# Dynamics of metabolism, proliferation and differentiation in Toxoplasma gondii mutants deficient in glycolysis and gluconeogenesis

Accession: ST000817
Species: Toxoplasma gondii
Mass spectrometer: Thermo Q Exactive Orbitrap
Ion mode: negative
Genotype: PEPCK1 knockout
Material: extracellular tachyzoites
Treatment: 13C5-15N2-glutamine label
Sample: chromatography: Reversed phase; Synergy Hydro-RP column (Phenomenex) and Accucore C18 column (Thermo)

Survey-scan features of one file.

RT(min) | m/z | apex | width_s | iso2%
15.43 | 785.513 | 1.0e5 | 6 | -
15.43 | 275.113 | 6.7e4 | 3 | -
15.43 | 321.152 | 6.7e4 | 5 | -
15.43 | 786.480 | 6.2e4 | 2 | -
15.43 | 697.350 | 1.2e5 | 24 | -
15.43 | 619.374 | 1.1e5 | 3 | -
15.43 | 473.282 | 7.9e4 | 5 | -
15.44 | 233.102 | 1.6e5 | 4 | -
15.44 | 289.129 | 8.8e4 | 4 | -
15.44 | 191.006 | 7.1e4 | 13 | -
15.44 | 242.175 | 1.7e5 | 23 | -
15.44 | 124.000 | 1.1e5 | 1 | -
15.44 | 403.306 | 6.9e4 | 10 | -
15.44 | 112.998 | 6.7e4 | 3 | -
15.44 | 241.107 | 6.0e4 | 2 | -
15.45 | 696.355 | 1.1e5 | 7 | -
15.45 | 219.983 | 7.7e4 | 7 | -
15.45 | 387.114 | 7.0e4 | 9 | -
15.45 | 844.945 | 6.6e4 | 2 | -
15.45 | 318.132 | 6.1e4 | 2 | -
15.45 | 277.144 | 1.1e5 | 7 | -
15.45 | 707.382 | 7.3e4 | 7 | -
15.45 | 205.050 | 6.7e4 | 7 | -
15.46 | 129.018 | 3.1e5 | 9 | -
15.48 | 447.255 | 1.0e5 | 2 | -
15.48 | 695.390 | 8.9e4 | 2 | -
15.48 | 144.990 | 6.6e4 | 5 | -
15.48 | 491.385 | 1.1e5 | 8 | -
15.49 | 773.369 | 1.9e5 | 6 | -
15.49 | 423.099 | 1.4e5 | 13 | -
15.49 | 605.357 | 9.4e4 | 7 | -
15.49 | 138.012 | 7.6e4 | 5 | -
15.49 | 285.206 | 7.2e4 | 2 | -
15.49 | 641.384 | 6.3e4 | 3 | -
15.50 | 355.321 | 6.0e4 | 4 | -
15.50 | 325.198 | 1.1e5 | 4 | -
15.51 | 503.323 | 6.1e4 | 2 | -
15.52 | 382.130 | 7.8e4 | 6 | -
15.53 | 317.136 | 7.5e4 | 5 | -
15.53 | 184.915 | 7.6e4 | 20 | -
15.53 | 141.966 | 9.2e4 | 12 | -
15.54 | 129.018 | 3.0e5 | 2 | -
15.54 | 406.251 | 6.3e4 | 3 | -
15.54 | 240.928 | 6.3e4 | 8 | -
15.54 | 264.160 | 8.4e4 | 8 | -
15.55 | 112.998 | 7.4e4 | 6 | -
15.55 | 626.969 | 6.9e4 | 9 | -
15.56 | 129.018 | 2.7e5 | 2 | -
15.56 | 345.929 | 7.8e4 | 3 | -
15.56 | 228.902 | 6.7e4 | 2 | -
15.57 | 186.112 | 8.6e4 | 6 | -
15.57 | 795.953 | 7.7e4 | 5 | -
15.57 | 822.577 | 6.6e4 | 2 | -
15.57 | 151.995 | 1.2e5 | 14 | -
15.57 | 277.059 | 6.0e4 | 7 | -
15.59 | 605.358 | 9.2e4 | 5 | -
15.59 | 174.886 | 8.2e4 | 14 | -
15.59 | 669.416 | 6.2e4 | 2 | -
15.59 | 119.923 | 6.2e4 | 4 | -
15.60 | 202.964 | 1.1e5 | 16 | -
15.61 | 774.370 | 1.2e5 | 5 | -
15.61 | 299.095 | 1.2e5 | 3 | -
15.61 | 698.353 | 6.8e4 | 3 | -
15.62 | 695.353 | 1.9e5 | 17 | -
15.62 | 146.920 | 7.1e4 | 5 | -
15.62 | 300.262 | 6.6e4 | 4 | -
15.62 | 718.358 | 6.0e4 | 1 | -
15.64 | 263.165 | 7.6e4 | 4 | -
15.64 | 437.114 | 6.2e4 | 5 | -
15.65 | 842.465 | 6.8e4 | 1 | -
15.65 | 745.395 | 2.1e5 | 27 | -
15.65 | 692.618 | 9.4e4 | 2 | -
15.65 | 563.343 | 8.5e4 | 3 | -
15.65 | 680.574 | 6.4e4 | 3 | -
15.65 | 118.003 | 2.4e5 | 21 | -
15.65 | 403.248 | 1.7e5 | 3 | -
15.65 | 172.957 | 9.3e4 | 7 | -
15.65 | 258.215 | 8.8e4 | 3 | -
15.66 | 198.896 | 1.1e5 | 1 | -
15.66 | 184.933 | 8.5e4 | 11 | -
15.66 | 325.216 | 8.4e4 | 3 | -
15.66 | 393.247 | 6.5e4 | 4 | -
15.67 | 402.286 | 7.5e4 | 3 | -
15.68 | 134.048 | 7.2e4 | 8 | -
15.68 | 377.200 | 1.2e5 | 3 | -
15.68 | 315.253 | 1.0e5 | 2 | -
15.68 | 392.257 | 1.0e5 | 4 | -
15.69 | 580.339 | 1.9e5 | 3 | -
15.69 | 441.297 | 9.0e4 | 2 | -
15.69 | 798.525 | 7.7e4 | 4 | -
15.69 | 786.525 | 6.4e4 | 6 | -
15.69 | 130.050 | 6.2e4 | 4 | -
15.69 | 775.484 | 6.0e4 | 9 | -
15.69 | 746.393 | 1.1e5 | 13 | -
15.69 | 333.220 | 6.5e4 | 9 | -
15.69 | 792.974 | 6.4e4 | 2 | -
15.69 | 217.107 | 6.3e4 | 2 | -
15.70 | 397.078 | 1.0e5 | 13 | -
15.71 | 580.963 | 6.0e4 | 5 | -
15.72 | 645.963 | 2.0e5 | 14 | -
